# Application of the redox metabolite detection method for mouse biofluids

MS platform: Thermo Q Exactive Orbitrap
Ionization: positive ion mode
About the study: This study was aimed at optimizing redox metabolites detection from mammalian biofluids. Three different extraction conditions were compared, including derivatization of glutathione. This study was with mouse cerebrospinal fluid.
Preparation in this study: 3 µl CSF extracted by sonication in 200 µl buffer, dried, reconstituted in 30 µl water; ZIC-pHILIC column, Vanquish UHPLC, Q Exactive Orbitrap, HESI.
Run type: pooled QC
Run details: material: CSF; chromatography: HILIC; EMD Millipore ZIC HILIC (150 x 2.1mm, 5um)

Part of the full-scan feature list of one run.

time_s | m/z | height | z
162 | 252.107 | 3.9e4 | -
162 | 251.013 | 3.0e4 | -
162 | 738.658 | 1.8e4 | -
164 | 205.137 | 3.2e4 | -
164 | 207.050 | 3.0e4 | -
164 | 449.293 | 2.4e4 | -
164 | 138.055 | 2.3e4 | -
164 | 273.253 | 2.2e4 | -
165 | 74.099 | 5.0e4 | -
165 | 260.076 | 4.3e4 | -
165 | 140.118 | 3.9e4 | -
165 | 224.077 | 3.6e4 | -
165 | 865.801 | 2.8e4 | -
165 | 281.222 | 2.7e4 | -
165 | 319.284 | 2.5e4 | -
165 | 333.299 | 2.3e4 | -
167 | 138.091 | 3.5e4 | -
167 | 386.977 | 3.1e4 | -
167 | 740.674 | 2.6e4 | -
167 | 809.740 | 2.3e4 | -
168 | 116.016 | 3.6e4 | -
168 | 780.705 | 2.2e4 | -
170 | 284.934 | 4.6e4 | -
170 | 90.091 | 2.4e4 | -
170 | 154.086 | 2.3e4 | -
170 | 164.136 | 2.2e4 | -
170 | 510.311 | 2.1e4 | -
171 | 113.034 | 5.0e4 | -
171 | 118.068 | 3.1e4 | -
171 | 115.075 | 2.9e4 | -
171 | 111.117 | 2.8e4 | -
171 | 292.102 | 2.1e4 | -
171 | 322.258 | 2.0e4 | -
173 | 196.154 | 3.6e4 | -
173 | 256.073 | 3.3e4 | -
173 | 806.721 | 2.9e4 | -
173 | 880.825 | 2.8e4 | -
173 | 797.740 | 2.8e4 | -
173 | 228.048 | 2.7e4 | -
173 | 238.200 | 2.6e4 | -
173 | 185.201 | 2.5e4 | -
173 | 411.178 | 2.3e4 | -
173 | 133.086 | 2.2e4 | -
173 | 118.065 | 2.0e4 | -
173 | 444.404 | 1.6e4 | -
174 | 155.118 | 4.4e4 | -
174 | 267.206 | 4.0e4 | -
174 | 326.377 | 3.3e4 | -
174 | 338.341 | 2.6e4 | -
174 | 206.139 | 2.6e4 | -
174 | 166.134 | 2.6e4 | -
174 | 141.051 | 2.3e4 | -
174 | 317.149 | 2.3e4 | -
174 | 193.159 | 2.2e4 | -
176 | 229.086 | 3.0e4 | -
177 | 239.128 | 2.4e4 | -
177 | 198.112 | 2.2e4 | -
179 | 156.065 | 4.3e4 | -
179 | 907.847 | 2.5e4 | -
179 | 626.533 | 2.0e4 | -
180 | 838.780 | 3.5e4 | -
180 | 933.863 | 2.6e4 | -
180 | 125.107 | 2.5e4 | -
182 | 358.979 | 5.1e4 | -
182 | 159.029 | 3.8e4 | -
182 | 103.955 | 3.0e4 | -
182 | 142.086 | 2.8e4 | -
182 | 127.075 | 2.7e4 | -
182 | 417.020 | 2.5e4 | -
182 | 159.065 | 1.6e4 | -
183 | 159.040 | 3.6e4 | -
183 | 149.013 | 3.3e4 | -
183 | 269.963 | 3.2e4 | -
185 | 208.154 | 4.6e4 | -
185 | 176.055 | 2.2e4 | -
185 | 111.055 | 2.1e4 | -
185 | 284.294 | 1.8e4 | -
186 | 417.040 | 4.8e4 | -
186 | 191.066 | 4.5e4 | -
186 | 201.087 | 2.4e4 | -
188 | 137.071 | 4.5e4 | -
188 | 170.117 | 4.3e4 | -
188 | 118.086 | 2.5e4 | -
188 | 411.953 | 2.4e4 | -
188 | 79.021 | 2.4e4 | -
188 | 212.164 | 2.1e4 | -
188 | 235.913 | 1.9e4 | -
189 | 122.060 | 2.3e4 | -
189 | 123.080 | 2.2e4 | -
189 | 90.091 | 2.1e4 | -
191 | 90.055 | 5.0e4 | -
191 | 362.211 | 3.3e4 | -
191 | 188.129 | 3.1e4 | -
191 | 364.136 | 2.5e4 | -
191 | 629.553 | 2.3e4 | -
191 | 261.120 | 2.3e4 | -
191 | 72.081 | 2.3e4 | -
191 | 168.138 | 2.1e4 | -
191 | 577.413 | 2.0e4 | -
191 | 277.237 | 2.0e4 | -
191 | 285.200 | 1.9e4 | -
191 | 293.195 | 1.8e4 | -
193 | 247.226 | 2.5e4 | -
193 | 169.086 | 2.2e4 | -
193 | 405.299 | 2.1e4 | -
194 | 166.107 | 2.3e4 | -
194 | 294.263 | 2.1e4 | -
194 | 180.102 | 1.9e4 | -
196 | 154.050 | 5.5e4 | -
196 | 574.494 | 2.7e4 | -
196 | 164.136 | 2.1e4 | -
196 | 234.134 | 1.9e4 | -
197 | 505.981 | 5.1e4 | -
197 | 268.175 | 3.0e4 | -
197 | 186.185 | 2.9e4 | -
197 | 200.055 | 1.9e4 | -
199 | 740.674 | 2.9e4 | -
199 | 280.162 | 2.6e4 | -
199 | 180.110 | 2.5e4 | -
199 | 144.175 | 2.0e4 | -
199 | 195.138 | 2.0e4 | -
199 | 126.091 | 1.8e4 | -
200 | 488.889 | 4.3e4 | -
200 | 127.112 | 2.9e4 | -
200 | 220.199 | 2.0e4 | -
200 | 158.190 | 1.9e4 | -
202 | 229.086 | 2.6e4 | -
202 | 315.070 | 2.6e4 | -
202 | 128.071 | 2.6e4 | -
202 | 780.704 | 2.1e4 | -
203 | 139.018 | 4.7e4 | -
203 | 662.020 | 4.1e4 | -
203 | 894.848 | 4.0e4 | -
203 | 922.840 | 3.6e4 | -
203 | 782.720 | 2.6e4 | -
203 | 251.070 | 2.4e4 | -
203 | 507.924 | 2.4e4 | -
205 | 916.831 | 4.5e4 | -
205 | 502.040 | 4.4e4 | -
205 | 533.387 | 3.8e4 | -
205 | 580.322 | 3.5e4 | -
205 | 614.482 | 3.5e4 | -
205 | 766.689 | 3.5e4 | -
205 | 422.337 | 3.4e4 | -
205 | 621.438 | 2.9e4 | -
205 | 305.303 | 2.8e4 | -
205 | 172.141 | 2.8e4 | -
205 | 183.138 | 2.8e4 | -
205 | 489.361 | 2.6e4 | -
205 | 682.595 | 2.6e4 | -
205 | 452.394 | 2.6e4 | -
205 | 792.705 | 2.5e4 | -
205 | 760.218 | 2.5e4 | -
205 | 665.464 | 2.3e4 | -
205 | 710.627 | 2.2e4 | -
206 | 400.254 | 4.0e4 | -
208 | 528.910 | 3.9e4 | -
208 | 185.154 | 2.8e4 | -
208 | 181.122 | 2.7e4 | -
209 | 234.097 | 5.4e4 | -
209 | 171.185 | 4.4e4 | -
209 | 116.070 | 3.8e4 | -
209 | 299.095 | 3.6e4 | -
209 | 428.951 | 3.4e4 | -
209 | 175.112 | 2.4e4 | -
209 | 212.164 | 2.4e4 | -
209 | 111.493 | 2.3e4 | -
210 | 332.005 | 2.8e4 | -
210 | 284.331 | 2.6e4 | -
210 | 203.183 | 2.6e4 | -
212 | 271.063 | 3.5e4 | -
212 | 821.740 | 2.9e4 | -
212 | 194.154 | 2.7e4 | -
212 | 630.047 | 2.5e4 | -
213 | 326.124 | 3.1e4 | -
213 | 255.033 | 2.8e4 | -
213 | 196.126 | 2.3e4 | -
215 | 425.287 | 4.8e4 | -
215 | 496.938 | 4.3e4 | -
215 | 329.159 | 2.9e4 | -
215 | 369.351 | 2.7e4 | -
215 | 139.086 | 2.7e4 | -
215 | 471.104 | 2.3e4 | -
215 | 317.149 | 2.2e4 | -
216 | 186.185 | 3.7e4 | -
216 | 535.264 | 3.6e4 | -
216 | 169.061 | 2.8e4 | -
216 | 79.021 | 2.7e4 | -
216 | 121.101 | 2.5e4 | -
216 | 279.180 | 2.0e4 | -
216 | 90.658 | 1.8e4 | -
218 | 208.081 | 5.7e4 | -
218 | 355.284 | 4.7e4 | -
218 | 203.066 | 3.1e4 | -
218 | 268.190 | 2.5e4 | -
218 | 137.096 | 2.2e4 | -
218 | 183.138 | 2.2e4 | -
218 | 90.091 | 2.1e4 | -
218 | 207.074 | 2.1e4 | -
219 | 459.974 | 4.4e4 | -
219 | 286.103 | 3.7e4 | -
219 | 186.089 | 3.6e4 | -
219 | 154.061 | 3.6e4 | -
219 | 473.320 | 3.1e4 | -
219 | 193.122 | 2.9e4 | -
219 | 336.105 | 2.8e4 | -
219 | 141.138 | 2.6e4 | -
219 | 319.284 | 2.5e4 | -
219 | 188.129 | 2.5e4 | -
219 | 180.102 | 1.9e4 | -
221 | 372.318 | 2.4e4 | -
221 | 120.089 | 2.3e4 | -
222 | 319.078 | 1.9e4 | -
224 | 516.979 | 3.4e4 | -
224 | 337.143 | 2.6e4 | -
224 | 177.112 | 2.2e4 | -
224 | 361.222 | 2.2e4 | -
225 | 846.752 | 2.6e4 | -
225 | 91.054 | 2.1e4 | -
225 | 140.107 | 2.0e4 | -
227 | 359.108 | 2.4e4 | -
227 | 175.112 | 2.4e4 | -
228 | 492.985 | 5.5e4 | -
228 | 588.446 | 4.8e4 | -
228 | 90.546 | 4.7e4 | -
228 | 577.413 | 3.0e4 | -
228 | 185.153 | 2.6e4 | -
228 | 686.200 | 2.4e4 | -
228 | 198.112 | 2.2e4 | -
228 | 314.146 | 2.2e4 | -
228 | 157.086 | 2.0e4 | -
228 | 825.770 | 2.0e4 | -
228 | 89.995 | 1.9e4 | -
228 | 121.076 | 1.9e4 | -
228 | 752.513 | 1.9e4 | -
228 | 179.997 | 1.8e4 | -
228 | 864.797 | 1.8e4 | -
230 | 95.060 | 5.4e4 | -
230 | 830.899 | 5.0e4 | -
230 | 259.081 | 4.2e4 | -
230 | 418.931 | 3.8e4 | -
230 | 131.085 | 3.0e4 | -
230 | 229.199 | 2.6e4 | -
230 | 89.997 | 2.5e4 | -
230 | 168.065 | 2.4e4 | -
230 | 821.739 | 2.2e4 | -
230 | 213.185 | 2.1e4 | -
230 | 87.044 | 2.1e4 | -
230 | 452.394 | 2.1e4 | -
230 | 120.044 | 2.0e4 | -
230 | 235.153 | 1.6e4 | -
231 | 380.964 | 3.5e4 | -
231 | 99.055 | 2.6e4 | -
231 | 191.128 | 1.7e4 | -
231 | 234.134 | 1.7e4 | -
231 | 168.138 | 1.7e4 | -
233 | 150.076 | 3.5e4 | -
233 | 151.086 | 2.4e4 | -
233 | 180.110 | 2.0e4 | -
234 | 333.299 | 2.5e4 | -
235 | 417.996 | 5.3e4 | -
235 | 418.949 | 5.2e4 | -
235 | 103.500 | 4.6e4 | -
235 | 444.031 | 4.5e4 | -
235 | 405.300 | 3.0e4 | -
235 | 258.073 | 1.9e4 | -
235 | 189.123 | 1.8e4 | -
235 | 174.112 | 1.4e4 | -
237 | 127.050 | 2.5e4 | -
237 | 284.330 | 2.4e4 | -
237 | 383.330 | 1.8e4 | -
237 | 338.341 | 1.7e4 | -
240 | 173.119 | 3.3e4 | -
240 | 74.060 | 2.5e4 | -
240 | 169.086 | 2.3e4 | -
240 | 181.158 | 2.1e4 | -
240 | 215.164 | 2.0e4 | -
240 | 527.434 | 1.9e4 | -
241 | 171.076 | 4.9e4 | -
241 | 550.216 | 2.1e4 | -
241 | 195.138 | 2.0e4 | -
241 | 227.200 | 1.6e4 | -
243 | 475.952 | 4.9e4 | -
243 | 869.941 | 4.7e4 | -
243 | 422.337 | 4.1e4 | -
243 | 414.227 | 3.8e4 | -
243 | 493.979 | 3.4e4 | -
243 | 225.196 | 3.3e4 | -
243 | 614.482 | 3.0e4 | -
243 | 278.268 | 2.6e4 | -
243 | 654.565 | 1.9e4 | -
243 | 388.341 | 1.6e4 | -
244 | 217.081 | 5.0e4 | -
244 | 510.311 | 3.1e4 | -
244 | 476.321 | 2.9e4 | -
244 | 831.903 | 2.3e4 | -
244 | 415.097 | 2.3e4 | -
244 | 372.318 | 2.1e4 | -
244 | 90.659 | 2.0e4 | -
244 | 752.513 | 2.0e4 | -
244 | 111.055 | 1.7e4 | -
246 | 337.030 | 5.3e4 | -
246 | 362.211 | 3.3e4 | -
246 | 448.349 | 3.3e4 | -
246 | 126.055 | 2.7e4 | -
246 | 121.101 | 2.6e4 | -
246 | 490.400 | 2.6e4 | -
246 | 239.128 | 2.3e4 | -
246 | 221.074 | 2.2e4 | -
246 | 334.337 | 2.1e4 | -
246 | 153.066 | 2.1e4 | -
246 | 128.070 | 2.0e4 | -
246 | 256.175 | 1.9e4 | -
247 | 432.237 | 3.9e4 | -
247 | 252.123 | 2.9e4 | -
247 | 229.199 | 2.1e4 | -
247 | 471.104 | 1.9e4 | -
247 | 797.739 | 1.8e4 | -
249 | 217.107 | 3.0e4 | -
249 | 821.740 | 2.8e4 | -
249 | 435.175 | 2.7e4 | -
249 | 483.408 | 2.2e4 | -
249 | 170.117 | 1.9e4 | -
249 | 496.420 | 1.9e4 | -
249 | 417.237 | 1.9e4 | -
250 | 496.938 | 4.2e4 | -
250 | 116.107 | 2.8e4 | -
250 | 191.067 | 2.2e4 | -
250 | 629.552 | 2.0e4 | -
252 | 418.949 | 5.4e4 | -
252 | 136.062 | 4.8e4 | -
252 | 214.253 | 3.2e4 | -
252 | 232.081 | 2.9e4 | -
252 | 626.534 | 2.5e4 | -
252 | 595.956 | 2.5e4 | -
252 | 317.149 | 2.5e4 | -
253 | 818.930 | 5.5e4 | -
253 | 183.138 | 2.3e4 | -
253 | 168.138 | 1.8e4 | -
255 | 275.258 | 3.0e4 | -
255 | 74.060 | 2.6e4 | -
255 | 193.159 | 2.6e4 | -
255 | 200.201 | 2.2e4 | -
255 | 91.054 | 2.0e4 | -
255 | 155.081 | 1.9e4 | -
256 | 124.039 | 3.8e4 | -
256 | 792.705 | 2.0e4 | -
257 | 338.341 | 2.5e4 | -
257 | 780.704 | 2.2e4 | -
259 | 202.107 | 3.4e4 | -
259 | 154.086 | 3.2e4 | -
259 | 161.056 | 3.0e4 | -
259 | 277.237 | 2.0e4 | -
259 | 230.175 | 1.7e4 | -
260 | 824.768 | 5.0e4 | -
260 | 864.798 | 3.8e4 | -
260 | 862.782 | 3.2e4 | -
260 | 782.720 | 3.1e4 | -
260 | 663.453 | 2.6e4 | -
260 | 740.674 | 2.6e4 | -
260 | 795.724 | 2.5e4 | -
260 | 158.173 | 2.3e4 | -
260 | 907.848 | 2.1e4 | -
260 | 482.272 | 2.1e4 | -
260 | 319.078 | 1.7e4 | -
260 | 451.936 | 1.6e4 | -
262 | 242.100 | 3.4e4 | -
262 | 306.300 | 3.0e4 | -
262 | 229.086 | 2.9e4 | -
262 | 928.829 | 2.8e4 | -
263 | 474.009 | 5.1e4 | -
263 | 630.048 | 4.8e4 | -
263 | 890.813 | 2.0e4 | -
263 | 933.863 | 2.0e4 | -
263 | 126.055 | 1.8e4 | -
265 | 183.102 | 3.6e4 | -
265 | 520.436 | 3.5e4 | -
265 | 404.235 | 3.2e4 | -
265 | 797.740 | 3.2e4 | -
265 | 378.357 | 2.9e4 | -
265 | 768.704 | 2.8e4 | -
265 | 838.780 | 2.7e4 | -
265 | 170.117 | 2.2e4 | -
265 | 126.091 | 2.1e4 | -
265 | 120.065 | 1.7e4 | -
266 | 215.102 | 5.3e4 | -
266 | 127.039 | 3.1e4 | -
266 | 493.407 | 3.0e4 | -
266 | 426.209 | 3.0e4 | -
266 | 425.363 | 2.9e4 | -
266 | 205.137 | 2.9e4 | -
266 | 466.907 | 2.6e4 | -
266 | 174.076 | 2.5e4 | -
266 | 811.755 | 2.5e4 | -
266 | 355.005 | 2.4e4 | -
266 | 846.751 | 2.4e4 | -
266 | 442.939 | 2.4e4 | -
266 | 629.553 | 2.3e4 | -
266 | 144.175 | 2.0e4 | -
266 | 550.217 | 1.8e4 | -
